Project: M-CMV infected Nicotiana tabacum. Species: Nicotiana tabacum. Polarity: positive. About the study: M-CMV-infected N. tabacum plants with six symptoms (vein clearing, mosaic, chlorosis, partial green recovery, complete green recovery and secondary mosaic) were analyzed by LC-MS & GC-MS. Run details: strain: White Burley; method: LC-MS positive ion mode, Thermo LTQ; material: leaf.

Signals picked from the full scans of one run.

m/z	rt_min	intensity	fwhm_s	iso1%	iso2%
392.7	0.57	1.2e4	5	-	-
888.9	0.57	1.2e4	5	-	-
883.6	0.57	1.1e4	3	-	-
361.9	0.57	3.5e4	5	-	-
460.1	0.57	3.4e4	3	-	-
416.5	0.57	2.7e4	3	-	-
433.1	0.57	2.5e4	3	-	-
432.1	0.57	2.3e4	4	-	-
495.4	0.57	2.1e4	2	-	-
414.9	0.57	2.0e4	4	-	-
777.0	0.57	1.8e4	4	-	-
429.2	0.57	1.5e4	6	-	-
605.2	0.57	1.4e4	5	-	-
392.1	0.57	1.3e4	3	-	-
915.0	0.57	1.2e4	4	-	-
546.3	0.57	1.2e4	2	-	-
551.8	0.57	1.2e4	4	-	-
788.3	0.57	1.1e4	5	-	-
317.2	0.58	4.4e4	6	33	-
483.0	0.58	2.7e4	5	-	-
364.0	0.58	2.4e4	2	-	-
255.1	0.58	2.1e4	5	-	-
580.8	0.58	1.9e4	5	-	-
430.4	0.58	1.9e4	6	-	-
791.8	0.58	1.4e4	9	-	-
682.7	0.58	1.1e4	5	-	-
692.1	0.58	1.0e4	4	-	-
518.2	0.58	1.0e4	3	-	-
112.0	0.59	5.7e4	5	-	-
664.6	0.59	1.7e4	5	-	-
351.0	0.59	1.6e4	4	-	-
496.9	0.59	1.4e4	5	-	-
302.9	0.59	1.2e4	4	-	-
369.3	0.59	1.1e4	3	-	-
564.9	0.59	1.1e4	4	-	-
566.7	0.59	1.1e4	4	-	-
784.0	0.59	1.0e4	3	-	-
300.8	0.60	2.8e4	3	-	-
602.7	0.60	2.0e4	3	58	-
583.0	0.60	1.4e4	6	-	-
